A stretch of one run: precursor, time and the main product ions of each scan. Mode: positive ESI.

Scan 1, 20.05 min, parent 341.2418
111.0798|0.699 148.0376|0.952 164.9953|1.000 209.0818|0.816 211.0819|0.864 215.1321|0.767 233.2267|0.680 250.1078|0.777 280.2941|0.680 281.1658|0.777 287.1218|0.952 294.1888|0.670 303.2909|0.719 338.2661|0.836

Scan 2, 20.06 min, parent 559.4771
123.0436|0.460 131.0068|0.464 138.0646|0.392 158.9661|1.000 205.0123|0.376 216.9215|0.736 226.9492|0.352 235.0381|0.464 245.0728|0.344 251.0307|0.640 267.0132|0.392 293.1498|0.332 329.0162|0.364 377.2459|0.372 443.0455|0.336 457.2487|0.368 501.3192|0.712 557.3026|0.380

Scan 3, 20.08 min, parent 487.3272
98.9179|0.842 137.0557|0.815 158.9651|1.000 164.9926|0.781 175.0337|0.589 200.9537|0.719 214.9906|0.719 215.1165|0.603 233.0732|0.671 239.1222|0.582 264.8506|0.623 301.1641|0.733 355.1516|0.575 375.0444|0.870 419.2497|0.685 444.3505|0.719 485.2981|0.802 485.3688|0.897

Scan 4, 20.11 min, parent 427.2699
107.0856|1.000 121.0965|0.427 125.0948|0.655 167.1033|0.500 175.0337|0.673 181.0448|0.577 181.0697|0.432 184.0763|0.473 200.2001|0.586 213.1098|0.745 220.1010|0.577 257.1936|0.464 298.1644|0.863 299.1593|0.618 382.2288|0.650 383.2502|0.473 409.2766|0.605 424.4519|0.664

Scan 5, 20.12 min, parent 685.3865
128.9514|0.174 158.9646|0.154 164.9917|0.177 209.0769|0.190 216.9226|1.000 218.9196|0.526 226.9536|0.358 231.0647|0.177 271.0866|0.163 285.0107|0.221 344.8675|0.185 410.8460|0.208 430.0898|0.163 431.2050|0.215 483.0673|0.156 496.2488|0.154 559.5204|0.210 681.5024|0.197

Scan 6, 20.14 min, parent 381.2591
112.0791|0.090 123.0430|0.080 126.0918|0.157 156.9649|0.067 176.0731|0.095 178.0801|0.103 197.0712|0.062 206.0788|0.066 234.1099|0.267 235.1234|0.111 237.1294|0.086 279.1699|0.115 291.1713|0.208 291.2290|0.086 312.1844|0.068 334.2254|0.061 336.2274|1.000 337.2318|0.091

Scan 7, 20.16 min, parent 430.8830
113.0637|0.060 131.0076|0.069 139.0922|0.045 146.9932|0.048 155.9995|0.045 158.9622|1.000 159.0307|0.051 161.0083|0.060 175.0546|0.047 197.0830|0.054 226.9490|0.836 227.9486|0.058 285.1857|0.052 364.1894|0.046 372.0918|0.046 427.3005|0.050 428.3056|0.239 429.2837|0.235

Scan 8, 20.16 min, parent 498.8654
122.0665|0.055 123.0423|0.067 153.0992|0.051 158.9651|0.446 175.0354|0.148 179.0990|0.047 186.0427|0.051 198.9976|0.065 226.9525|1.000 228.9543|0.063 237.1048|0.091 249.1120|0.045 251.0231|0.081 272.9837|0.045 295.1144|0.044 369.2414|0.051 451.2534|0.145 497.0843|0.048

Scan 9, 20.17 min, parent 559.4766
123.0436|0.092 131.0055|0.098 158.9634|1.000 179.1430|0.091 216.9198|0.354 217.9261|0.090 218.9226|0.112 223.0934|0.092 226.9493|0.633 227.9061|0.091 233.0106|0.128 251.0338|0.087 261.2744|0.115 288.0221|0.102 352.8997|0.122 353.2154|0.079 413.2705|0.080 549.8629|0.109

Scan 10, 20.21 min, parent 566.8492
158.9629|0.433 162.0484|0.031 166.9978|0.042 226.9505|0.780 281.2927|0.268 282.2776|0.973 283.2818|0.178 299.2997|0.130 300.3037|0.039 309.3286|0.099 310.3110|1.000 311.3105|0.149 327.3319|0.114 328.3339|0.042 451.2724|0.034

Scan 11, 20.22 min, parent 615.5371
138.0606|0.107 147.0003|0.136 158.9633|0.268 206.8941|0.152 209.0808|0.093 216.9228|1.000 218.9188|0.239 226.9489|0.541 249.1035|0.085 251.0262|0.093 311.0052|0.103 342.8558|0.113 343.2214|0.094 344.2304|0.100 425.2175|0.129 462.2354|0.093 559.5012|0.090 613.5350|0.133

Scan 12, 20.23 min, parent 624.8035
158.9620|0.083 216.9213|0.170 218.9162|0.058 226.9502|0.254 540.0073|0.086 558.0143|0.033 622.0276|1.000 623.0328|0.115

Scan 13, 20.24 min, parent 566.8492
107.0844|0.032 158.9630|0.440 226.9505|1.000 227.9535|0.039 281.2930|0.151 282.2783|0.782 283.2801|0.164 294.9420|0.031 299.3009|0.172 306.1675|0.030 309.3264|0.156 310.3090|0.793 311.3141|0.155 327.3348|0.176 328.3398|0.030 362.9256|0.067 565.3428|0.037

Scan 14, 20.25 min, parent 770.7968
158.9615|0.183 216.9231|0.054 218.9125|0.033 226.9504|1.000 294.9419|0.083 362.9238|0.234 377.2412|0.041 430.9133|0.151 498.9027|0.041

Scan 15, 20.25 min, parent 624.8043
125.9917|0.035 158.9618|0.169 216.9229|0.166 218.9169|0.030 226.9495|0.315 477.9847|0.051 540.0069|0.160 558.0139|0.064 622.0284|1.000 623.0317|0.158

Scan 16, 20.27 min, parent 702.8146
158.9634|0.195 226.9511|1.000 227.9546|0.049 294.9337|0.065 362.9287|0.113 430.9072|0.045 498.8959|0.032

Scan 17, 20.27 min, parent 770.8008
158.9630|0.163 226.9518|1.000 294.9382|0.094 362.9225|0.170 430.9113|0.136

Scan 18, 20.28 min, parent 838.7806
158.9639|0.180 216.9261|0.037 226.9498|1.000 227.9511|0.055 251.0322|0.042 294.9371|0.080 319.1057|0.031 362.9269|0.399 363.9344|0.044 430.9139|0.449 431.9218|0.065 498.9036|0.111 566.8782|0.053

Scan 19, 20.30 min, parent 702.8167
158.9648|0.296 216.9207|0.051 226.9507|1.000 227.9519|0.032 294.9410|0.043 362.9260|0.184 430.9093|0.032

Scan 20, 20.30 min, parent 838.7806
158.9618|0.103 226.9499|1.000 294.9381|0.110 362.9234|0.362 430.9143|0.317 498.8988|0.060 566.8858|0.034

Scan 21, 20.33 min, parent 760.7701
102.0959|0.039 158.9622|0.167 195.1094|0.035 200.9506|0.045 207.0770|0.033 216.9216|0.251 226.9509|1.000 227.9533|0.045 294.9372|0.082 352.8954|0.172 362.9277|0.052 420.8785|0.165 430.9157|0.088

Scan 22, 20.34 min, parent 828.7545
158.9613|0.116 200.9530|0.040 216.9190|0.369 217.9239|0.043 218.9181|0.084 226.9487|1.000 234.9002|0.048 242.9170|0.052 294.9347|0.075 309.1786|0.040 352.8949|0.297 354.8977|0.062 362.9240|0.215 420.8843|0.308 422.8884|0.047 430.9157|0.124 488.8776|0.051 559.5153|0.077

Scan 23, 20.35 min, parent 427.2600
103.1250|0.102 108.1057|0.074 158.9633|0.135 167.1033|0.122 185.1201|0.077 213.1192|0.103 226.9480|0.096 270.1698|0.122 298.1631|1.000 299.1661|0.251 365.2164|0.070 382.2321|0.745 382.2686|0.179 382.2983|0.101 383.2316|0.174 409.2777|0.164 410.2730|0.090 411.2791|0.101

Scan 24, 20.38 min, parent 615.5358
131.0085|0.135 140.0638|0.275 158.9617|0.285 216.9225|0.997 218.9189|0.356 226.9503|1.000 233.0464|0.155 255.1066|0.160 268.0373|0.159 286.9103|0.162 287.0815|0.146 319.0947|0.197 491.4981|0.145 507.2489|0.146 559.5183|0.224 571.4963|0.159 589.3945|0.145 613.5734|0.236

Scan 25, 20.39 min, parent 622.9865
158.9644|0.114 216.9214|0.298 226.9536|0.208 248.9749|0.079 289.9398|0.097 327.3500|0.094 331.9553|0.091 351.9550|0.159 373.9657|0.085 393.9718|0.251 413.9853|0.251 455.9827|0.217 476.0023|0.263 477.9916|0.335 520.0045|0.082 540.0063|1.000 541.0159|0.099 558.0146|0.299

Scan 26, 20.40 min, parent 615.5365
98.0332|0.162 140.0659|0.243 158.9655|0.377 165.0865|0.188 206.8879|0.174 214.9999|0.172 216.9177|1.000 218.9215|0.595 226.9511|0.458 231.0860|0.166 251.0391|0.162 295.9860|0.193 342.8625|0.189 343.2363|0.189 546.3513|0.171 583.3856|0.360 613.4558|0.201 613.4998|0.164

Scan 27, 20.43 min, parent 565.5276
131.0065|0.049 226.9613|0.043 281.2930|0.206 282.2782|0.910 283.2839|0.182 284.2901|0.036 299.3047|0.143 300.3128|0.035 309.3240|0.153 310.3088|1.000 311.3136|0.236 327.3314|0.132 328.3438|0.035

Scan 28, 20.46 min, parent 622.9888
204.9768|0.056 289.9423|0.084 311.9465|0.063 331.9553|0.085 351.9616|0.076 353.9488|0.095 391.9701|0.051 393.9681|0.229 413.9735|0.221 415.9748|0.135 455.9831|0.243 457.9872|0.071 475.9919|0.176 477.9858|0.341 540.0070|1.000 541.0067|0.128 558.0152|0.298 559.0132|0.053

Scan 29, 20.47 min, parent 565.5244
265.0239|0.067 281.3046|0.120 282.2777|0.914 283.2818|0.136 299.3054|0.341 309.3227|0.162 310.3102|1.000 311.3103|0.187 322.2093|0.067 328.3390|0.065 340.9327|0.073 348.2302|0.066 374.9222|0.073 444.9831|0.063 489.9526|0.069 493.4273|0.078 520.2451|0.064 542.9823|0.066

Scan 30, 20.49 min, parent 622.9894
125.9917|0.073 289.9448|0.074 309.9502|0.066 331.9533|0.121 351.9588|0.100 353.9594|0.057 371.9637|0.055 393.9691|0.222 413.9740|0.097 415.9714|0.147 416.9684|0.065 455.9884|0.162 475.9905|0.196 477.9878|0.395 494.0013|0.054 540.0034|1.000 541.0125|0.102 558.0176|0.387

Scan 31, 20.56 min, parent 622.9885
125.9924|0.055 269.9370|0.047 289.9434|0.057 290.9269|0.047 329.9576|0.053 331.9521|0.093 351.9564|0.064 393.9695|0.183 413.9760|0.150 415.9690|0.119 455.9861|0.164 457.9855|0.063 475.9931|0.197 477.9878|0.354 478.9828|0.041 540.0062|1.000 541.0110|0.094 558.0171|0.273

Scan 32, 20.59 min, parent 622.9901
267.9400|0.049 274.9298|0.049 289.9442|0.067 309.9533|0.060 331.9541|0.102 351.9584|0.099 393.9690|0.253 413.9815|0.132 415.9723|0.167 455.9869|0.218 457.9855|0.105 475.9920|0.172 477.9885|0.429 478.9836|0.053 540.0044|1.000 541.0071|0.123 558.0165|0.388 559.0129|0.049

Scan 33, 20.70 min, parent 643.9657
114.9488|0.425 221.0132|0.365 267.1446|0.411 309.9244|0.383 338.0380|0.416 356.8622|0.411 377.7494|0.453 396.8218|0.472 451.8194|0.809 499.3919|0.458 507.2638|0.411 525.7606|0.542 530.2949|0.449 574.9141|0.374 587.8110|0.383 602.0146|1.000 605.2141|0.458 622.0374|0.580

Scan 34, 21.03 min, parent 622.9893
269.9170|0.060 287.9302|0.044 289.9233|0.060 331.9301|0.116 333.9261|0.046 351.9348|0.072 353.9327|0.049 393.9431|0.172 413.9470|0.153 415.9422|0.125 455.9561|0.184 475.9597|0.247 477.9561|0.353 478.9565|0.063 539.9693|0.893 540.9724|0.102 557.9768|0.269 622.9887|1.000

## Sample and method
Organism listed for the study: Colostethus panamansis
Acquired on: maXis
Extract: ethyl acetate
Setting: dorsal skin
Medium: R2A broth
Data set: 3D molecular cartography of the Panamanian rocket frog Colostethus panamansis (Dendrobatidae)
